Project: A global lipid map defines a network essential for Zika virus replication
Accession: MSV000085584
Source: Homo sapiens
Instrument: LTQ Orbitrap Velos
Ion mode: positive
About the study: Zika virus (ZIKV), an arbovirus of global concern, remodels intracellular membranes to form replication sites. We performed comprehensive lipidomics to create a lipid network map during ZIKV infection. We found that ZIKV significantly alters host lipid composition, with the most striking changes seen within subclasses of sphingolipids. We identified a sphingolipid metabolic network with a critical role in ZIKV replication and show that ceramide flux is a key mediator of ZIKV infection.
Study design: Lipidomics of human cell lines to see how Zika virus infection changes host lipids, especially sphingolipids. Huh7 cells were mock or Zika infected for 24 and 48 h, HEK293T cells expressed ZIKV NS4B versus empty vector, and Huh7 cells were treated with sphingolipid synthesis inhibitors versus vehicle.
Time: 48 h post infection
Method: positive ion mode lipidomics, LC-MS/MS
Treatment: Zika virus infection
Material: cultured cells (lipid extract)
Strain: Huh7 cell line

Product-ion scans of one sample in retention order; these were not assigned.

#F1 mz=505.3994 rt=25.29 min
peak,Ion m/z,norm. int.
1,253.0534,0.121
2,423.0799,0.077
3,445.4590,0.212
4,446.4132,0.084
5,447.2837,0.203
6,463.4716,0.111
7,469.4304,0.112
8,487.4408,1.000
9,488.3749,0.162
10,497.0035,0.206

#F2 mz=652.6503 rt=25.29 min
peak,Ion m/z,norm. int.
1,266.2843,0.116
2,280.2992,0.045
3,284.2947,0.259
4,298.3103,0.096
5,302.3053,0.053
6,368.3884,0.111
7,616.6383,0.064
8,634.6486,1.000

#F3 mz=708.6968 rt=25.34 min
peak,Ion m/z,norm. int.
1,339.3353,0.085
2,341.3016,0.768
3,409.4538,0.124
4,413.5002,0.093
5,632.8010,0.346
6,648.4237,0.086
7,650.7477,1.000
8,673.6816,0.454
9,690.6884,0.395
10,691.6342,0.741

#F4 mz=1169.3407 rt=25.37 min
peak,Ion m/z,norm. int.
1,504.5881,0.424
2,689.2436,0.305
3,756.4290,0.159
4,988.7648,0.260
5,1084.9983,0.664
6,1101.3765,0.548
7,1102.0454,0.507
8,1109.8943,0.149
9,1134.8519,1.000
10,1150.9073,0.841

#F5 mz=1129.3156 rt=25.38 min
peak,Ion m/z,norm. int.
1,149.0448,0.806
2,221.0845,1.000
3,225.0431,0.640
4,239.0948,0.389
5,281.0510,0.763
6,285.0092,0.357
7,299.0617,0.608
8,341.0180,0.646
9,355.0702,0.969
10,359.0285,0.521

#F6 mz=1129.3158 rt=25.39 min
peak,Ion m/z,norm. int.
1,149.0449,0.784
2,221.0845,1.000
3,225.0430,0.655
4,281.0510,0.746
5,285.0098,0.385
6,299.0620,0.560
7,341.0182,0.658
8,355.0704,0.950
9,356.0710,0.372
10,359.0287,0.654

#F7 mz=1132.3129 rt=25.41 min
peak,Ion m/z,norm. int.
1,149.0450,1.000
2,221.0845,0.883
3,225.0429,0.552
4,281.0509,0.635
5,299.0614,0.467
6,341.0181,0.404
7,343.0163,0.336
8,355.0709,0.565
9,357.0681,0.671
10,359.0295,0.374

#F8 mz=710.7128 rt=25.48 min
peak,Ion m/z,norm. int.
1,311.2848,0.485
2,325.2530,0.535
3,341.2009,0.210
4,343.2431,0.274
5,411.3105,0.180
6,465.4365,0.190
7,467.4270,0.538
8,652.7168,1.000
9,692.6880,0.584
10,693.5682,0.429

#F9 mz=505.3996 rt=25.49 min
peak,Ion m/z,norm. int.
1,177.0219,0.085
2,281.1950,0.103
3,283.1230,0.191
4,329.3427,0.146
5,445.2937,0.182
6,447.1892,0.260
7,469.4911,0.115
8,487.4603,1.000
9,488.3413,0.271
10,497.0446,0.218

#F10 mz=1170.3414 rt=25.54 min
peak,Ion m/z,norm. int.
1,835.7990,0.202
2,837.7633,0.383
3,993.1794,0.147
4,1021.5976,0.226
5,1071.9325,0.156
6,1089.8676,0.215
7,1095.7809,0.354
8,1114.8942,1.000
9,1134.8320,0.176
10,1152.9476,0.517

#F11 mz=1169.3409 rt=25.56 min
peak,Ion m/z,norm. int.
1,572.4360,0.187
2,836.9277,0.200
3,885.6282,0.122
4,1071.9718,0.144
5,1084.8676,0.125
6,1109.3983,0.249
7,1113.9025,1.000
8,1133.3502,0.282
9,1150.8959,0.292
10,1152.0095,0.352

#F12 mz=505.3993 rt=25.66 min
peak,Ion m/z,norm. int.
1,281.1271,0.158
2,283.0328,0.261
3,329.2839,0.198
4,419.8307,0.202
5,437.2114,0.158
6,445.3234,0.193
7,447.0797,0.594
8,486.4575,0.149
9,487.3806,1.000
10,488.2310,0.290

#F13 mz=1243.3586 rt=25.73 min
peak,Ion m/z,norm. int.
1,671.5662,0.360
2,895.8724,1.000
3,989.6459,0.281
4,1166.7805,0.288

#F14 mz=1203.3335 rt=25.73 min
peak,Ion m/z,norm. int.
1,280.9829,0.445
2,341.0274,0.518
3,355.0318,0.739
4,357.0409,0.260
5,429.0287,1.000
6,430.0635,0.510
7,431.1501,0.277
8,503.0182,0.318
9,504.0347,0.251
10,505.1406,0.266

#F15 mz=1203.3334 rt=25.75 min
peak,Ion m/z,norm. int.
1,266.9815,0.114
2,281.0439,0.374
3,282.0499,0.170
4,340.9560,0.421
5,355.0261,0.560
6,356.1287,0.243
7,429.0253,1.000
8,430.0096,0.414
9,502.9615,0.361
10,504.0149,0.234

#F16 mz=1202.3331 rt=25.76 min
peak,Ion m/z,norm. int.
1,266.9442,0.088
2,280.9982,0.380
3,299.0936,0.080
4,324.9428,0.087
5,341.0039,0.373
6,355.0696,0.639
7,359.0386,0.072
8,429.0547,1.000
9,503.1049,0.501
10,1185.2203,0.121

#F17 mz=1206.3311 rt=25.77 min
peak,Ion m/z,norm. int.
1,280.9713,0.560
2,340.9515,0.621
3,355.0536,0.745
4,356.0571,0.645
5,357.0622,0.632
6,429.1543,0.813
7,430.1475,0.832
8,431.0854,1.000
9,505.1201,0.700
10,1189.2249,0.551

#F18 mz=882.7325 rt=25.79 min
peak,Ion m/z,norm. int.
1,196.9826,1.000
2,237.0072,0.055
3,681.6038,0.384
4,865.6224,0.498

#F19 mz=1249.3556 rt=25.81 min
peak,Ion m/z,norm. int.
1,543.4526,0.367
2,1061.3566,0.344
3,1085.6967,0.455
4,1158.8845,1.000
5,1164.4520,0.268
6,1181.4281,0.315
7,1192.9451,0.338
8,1205.8129,0.351
9,1215.8538,0.447
10,1231.0559,0.598

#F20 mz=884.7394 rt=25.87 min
peak,Ion m/z,norm. int.
1,197.0185,0.277
2,198.0204,0.114
3,556.5237,0.078
4,601.5807,0.055
5,603.5524,0.068
6,629.4999,0.080
7,683.6423,0.131
8,743.7811,0.125
9,867.7377,0.218
10,884.7380,1.000

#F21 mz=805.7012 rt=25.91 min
peak,Ion m/z,norm. int.
1,184.0734,0.102
2,787.5848,1.000

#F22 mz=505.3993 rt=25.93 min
peak,Ion m/z,norm. int.
1,283.3058,0.189
2,419.9920,0.124
3,437.1877,0.168
4,446.6970,0.205
5,447.3666,0.225
6,459.3050,0.124
7,469.5520,0.151
8,487.5752,1.000
9,488.4405,0.173
10,497.1909,0.279

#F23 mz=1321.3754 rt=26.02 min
peak,Ion m/z,norm. int.
1,545.6014,0.492
2,897.8641,0.308
3,986.8799,0.407
4,1066.2052,0.324
5,1125.0236,0.213
6,1157.3320,0.498
7,1181.7100,0.256
8,1236.5334,1.000
9,1303.1162,0.382
10,1304.3237,0.635

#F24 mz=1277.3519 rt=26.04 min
peak,Ion m/z,norm. int.
1,280.9786,0.380
2,341.0245,0.287
3,355.0925,1.000
4,356.0895,0.429
5,357.0463,0.230
6,429.0588,0.592
7,430.0531,0.374
8,431.0379,0.378
9,502.9699,0.302
10,504.0590,0.254

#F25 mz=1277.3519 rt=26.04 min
peak,Ion m/z,norm. int.
1,281.0913,0.390
2,282.0423,0.126
3,324.9767,0.133
4,340.9769,0.310
5,355.0345,1.000
6,356.1506,0.329
7,429.0754,0.967
8,430.0773,0.389
9,503.1123,0.488
10,504.2217,0.239

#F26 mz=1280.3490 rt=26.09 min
peak,Ion m/z,norm. int.
1,281.0414,0.475
2,343.0055,0.283
3,355.0327,1.000
4,356.0532,0.502
5,357.0189,0.544
6,358.0266,0.392
7,429.0928,0.592
8,430.1165,0.447
9,431.1072,0.858
10,504.1633,0.511

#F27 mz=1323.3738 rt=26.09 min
peak,Ion m/z,norm. int.
1,491.0146,0.664
2,923.0069,0.781
3,975.1335,0.636
4,1003.8153,0.658
5,1017.1165,0.674
6,1128.3068,0.758
7,1159.3906,1.000
8,1226.7976,0.872
9,1263.7097,0.867
10,1288.3813,0.647

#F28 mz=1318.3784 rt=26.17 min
peak,Ion m/z,norm. int.
1,1062.8132,0.492
2,1179.9733,0.374
3,1217.8223,0.436
4,1219.7418,0.443
5,1261.0490,0.916
6,1262.8035,0.925
7,1266.9440,0.387
8,1283.8785,1.000
9,1287.3038,0.396
10,1293.4019,0.449

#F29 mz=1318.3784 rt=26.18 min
peak,Ion m/z,norm. int.
1,592.6573,0.292
2,931.3442,0.436
3,1054.1813,0.378
4,1212.3564,1.000
5,1261.1003,0.292
6,1267.9880,0.375
7,1293.5345,0.900
8,1299.9568,0.742
9,1301.1267,0.635
10,1302.0229,0.307

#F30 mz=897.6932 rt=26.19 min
peak,Ion m/z,norm. int.
1,351.2127,0.051
2,547.4844,0.025
3,569.4814,0.292
4,570.4315,0.042
5,593.4673,0.018
6,615.4597,0.057
7,643.4850,0.332
8,644.4623,0.059
9,671.5033,0.043
10,897.7028,1.000

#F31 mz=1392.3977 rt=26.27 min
peak,Ion m/z,norm. int.
1,814.3179,0.333
2,848.7266,0.586
3,855.2076,0.309
4,1012.2697,0.304
5,1030.8898,0.486
6,1308.2511,0.546
7,1333.0397,0.675
8,1367.4091,0.287
9,1375.6522,1.000
10,1376.4148,0.331

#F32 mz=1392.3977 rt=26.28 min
peak,Ion m/z,norm. int.
1,547.3562,0.379
2,853.5552,0.451
3,1262.0425,0.764
4,1309.8893,0.904
5,1324.3884,0.339
6,1346.0555,0.765
7,1371.9902,0.887
8,1373.0723,0.342
9,1374.2313,0.381
10,1374.9457,1.000

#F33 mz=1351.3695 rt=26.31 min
peak,Ion m/z,norm. int.
1,325.0490,0.204
2,341.0501,0.337
3,341.9772,0.201
4,355.0888,0.790
5,356.0884,0.388
6,357.1463,0.290
7,429.0928,1.000
8,430.0241,0.493
9,431.1534,0.218
10,503.1402,0.265

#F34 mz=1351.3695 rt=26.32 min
peak,Ion m/z,norm. int.
1,281.0053,0.395
2,324.9084,0.239
3,340.9873,0.547
4,341.9615,0.209
5,355.0001,0.945
6,356.0494,0.449
7,429.0345,1.000
8,430.0152,0.452
9,503.0638,0.519
10,504.0679,0.287

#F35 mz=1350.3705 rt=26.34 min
peak,Ion m/z,norm. int.
1,281.0962,0.161
2,325.0456,0.151
3,326.8547,0.090
4,341.0122,0.295
5,355.1089,0.714
6,359.0503,0.066
7,369.1365,0.043
8,415.0897,0.081
9,429.0618,1.000
10,503.0748,0.261

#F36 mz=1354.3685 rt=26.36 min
peak,Ion m/z,norm. int.
1,327.0143,0.339
2,340.9526,0.408
3,355.0222,1.000
4,356.0438,0.818
5,357.1061,0.615
6,358.0837,0.395
7,429.0777,0.979
8,430.1536,0.778
9,431.0207,0.701
10,504.1175,0.359

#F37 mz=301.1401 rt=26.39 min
peak,Ion m/z,norm. int.
1,119.1496,0.009
2,219.2565,0.012
3,227.2054,0.009
4,242.1283,0.063
5,245.1916,0.115
6,246.2214,0.008
7,255.0752,0.011
8,259.0787,0.018
9,284.1584,0.023
10,301.1376,1.000

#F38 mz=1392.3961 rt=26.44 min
peak,Ion m/z,norm. int.
1,617.8256,0.396
2,846.6484,0.512
3,974.6002,0.691
4,1044.7386,1.000
5,1153.8263,0.572
6,1243.8818,0.591
7,1333.1178,0.409
8,1362.2158,0.382
9,1375.1852,0.833
10,1375.9425,0.538

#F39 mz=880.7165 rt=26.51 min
peak,Ion m/z,norm. int.
1,197.0710,0.058
2,311.2444,0.065
3,533.4696,0.067
4,535.4527,1.000
5,559.4562,0.058
6,595.5203,0.058
7,609.4410,0.082
8,623.6048,0.042
9,798.7347,0.102
10,863.7421,0.429

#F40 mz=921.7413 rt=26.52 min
peak,Ion m/z,norm. int.
1,547.4482,0.393
2,548.4568,0.463
3,574.6273,0.074
4,622.4501,0.068
5,624.4715,0.063
6,649.4954,0.208
7,650.4742,0.345
8,886.7713,0.076
9,903.7072,0.096
10,904.7266,1.000

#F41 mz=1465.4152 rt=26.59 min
peak,Ion m/z,norm. int.
1,876.6973,0.460
2,887.8376,0.159
3,1152.7844,0.433
4,1210.8848,0.524
5,1398.9645,0.260
6,1429.7202,1.000
7,1436.0341,0.871
8,1447.5632,0.121

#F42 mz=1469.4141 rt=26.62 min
peak,Ion m/z,norm. int.
1,713.0702,0.640
2,1214.7159,0.703
3,1380.2061,1.000
4,1417.1149,0.209
5,1451.0140,0.549
6,1455.0762,0.850

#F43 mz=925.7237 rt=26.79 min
peak,Ion m/z,norm. int.
1,351.1773,0.039
2,597.4348,0.310
3,598.4439,0.065
4,643.4520,0.191
5,644.4509,0.050
6,645.4531,0.058
7,669.4694,0.039
8,671.4939,0.177
9,672.4877,0.040
10,925.7188,1.000

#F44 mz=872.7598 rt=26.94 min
peak,Ion m/z,norm. int.
1,548.5189,0.237
2,549.5244,0.385
3,550.5290,0.593
4,551.5084,0.498
5,573.5170,0.124
6,576.5266,0.128
7,600.5654,0.126
8,601.5620,0.193
9,603.5728,0.161
10,855.8001,1.000

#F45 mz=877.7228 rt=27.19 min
peak,Ion m/z,norm. int.
1,569.5064,0.130
2,571.5452,0.206
3,575.5840,0.100
4,595.5397,0.823
5,597.5401,1.000
6,598.5483,0.117
7,621.5427,0.218
8,623.5793,0.841
9,624.5660,0.113
10,649.5933,0.112

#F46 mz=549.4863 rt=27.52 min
peak,Ion m/z,norm. int.
1,135.0967,0.062
2,137.0952,0.049
3,211.1582,0.095
4,219.2004,0.061
5,237.2088,0.256
6,239.2255,0.148
7,265.2407,0.198
8,313.2675,0.213
9,475.4490,0.053
10,549.4910,1.000

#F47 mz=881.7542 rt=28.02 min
peak,Ion m/z,norm. int.
1,577.5035,0.053
2,597.4656,0.063
3,599.4880,0.438
4,600.4579,0.047
5,603.6224,0.022
6,625.5009,0.230
7,626.4927,0.029
8,627.4956,0.046
9,881.7497,1.000

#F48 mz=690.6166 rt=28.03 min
peak,Ion m/z,norm. int.
1,369.3392,1.000
2,672.8432,0.058
3,673.6602,0.161

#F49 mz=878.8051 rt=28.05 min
peak,Ion m/z,norm. int.
1,576.5617,0.160
2,577.6060,0.427
3,578.6016,0.972
4,579.5576,1.000
5,603.5834,0.102
6,604.5897,0.378
7,605.5907,0.511
8,606.5977,0.154
9,607.5940,0.196
10,861.7672,0.277

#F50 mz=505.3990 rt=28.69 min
peak,Ion m/z,norm. int.
1,361.3314,0.372
2,432.4530,0.291
3,437.2286,0.370
4,447.2866,0.524
5,449.5012,0.331
6,462.8589,0.300
7,469.3227,0.311
8,487.5678,1.000
9,488.4133,0.563
10,497.1482,0.573

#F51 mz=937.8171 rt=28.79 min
peak,Ion m/z,norm. int.
1,571.4667,0.273
2,599.5059,0.345
3,625.5267,0.283
4,627.5502,0.448
5,653.5704,0.392
6,655.5915,1.000
7,656.5606,0.219
8,681.6003,0.541
9,683.6129,0.265
10,709.6476,0.127

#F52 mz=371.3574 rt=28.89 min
peak,Ion m/z,norm. int.
1,162.1302,0.799
2,234.2413,0.620
3,244.2454,0.877
4,245.2657,1.000
5,258.2632,0.641
6,259.2379,0.876
7,260.2609,0.596
8,261.2803,0.612
9,288.2889,0.687
10,289.2799,0.656

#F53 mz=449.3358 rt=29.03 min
peak,Ion m/z,norm. int.
1,141.0869,1.000
2,142.1455,0.635
3,289.1315,0.630
4,290.1530,0.817
5,291.1637,0.959
6,381.0049,0.242
7,391.0839,0.293
8,413.2555,0.235
9,431.3690,0.591
10,432.2426,0.256

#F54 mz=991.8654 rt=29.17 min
peak,Ion m/z,norm. int.
1,597.4811,0.075
2,599.5076,0.033
3,625.5141,0.119
4,687.6376,0.029
5,709.6095,0.301
6,735.6485,0.032
7,737.6425,0.063
8,991.8555,1.000

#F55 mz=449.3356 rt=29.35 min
peak,Ion m/z,norm. int.
1,141.0963,0.775
2,142.1618,0.363
3,289.1830,0.302
4,290.1895,1.000
5,291.1463,0.936
6,308.1871,0.169
7,309.2432,0.179
8,381.0880,0.290
9,391.2480,0.226
10,431.4059,0.564

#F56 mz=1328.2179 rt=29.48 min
peak,Ion m/z,norm. int.
1,675.7244,1.000
2,892.9083,0.158
3,966.0493,0.080
4,979.9929,0.148
5,1158.1266,0.113
6,1242.7913,0.088
7,1268.2762,0.100
8,1285.5957,0.083
9,1309.3458,0.087
10,1311.0703,0.108

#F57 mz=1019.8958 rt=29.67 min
peak,Ion m/z,norm. int.
1,625.5102,0.182
2,626.5208,0.018
3,653.6107,0.015
4,709.5921,0.017
5,715.6630,0.032
6,735.6455,0.018
7,737.6473,0.330
8,738.6616,0.040
9,763.7149,0.014
10,1019.9050,1.000

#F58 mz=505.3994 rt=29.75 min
peak,Ion m/z,norm. int.
1,357.1356,0.226
2,420.6694,0.477
3,423.1879,0.200
4,436.9107,0.877
5,445.0718,0.614
6,447.0436,0.786
7,463.1448,0.218
8,487.4529,1.000
9,488.3445,0.415
10,497.1980,0.452

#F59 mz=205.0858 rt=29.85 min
peak,Ion m/z,norm. int.
1,145.9833,0.604
2,146.9114,0.421
3,159.9986,1.000
4,162.1271,0.494

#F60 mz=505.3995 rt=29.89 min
peak,Ion m/z,norm. int.
1,282.9587,0.163
2,417.2567,0.154
3,420.1050,0.221
4,437.0793,0.479
5,445.3076,0.172
6,447.0981,1.000
7,448.1554,0.208
8,463.1818,0.303
9,487.4036,0.757
10,488.3267,0.285
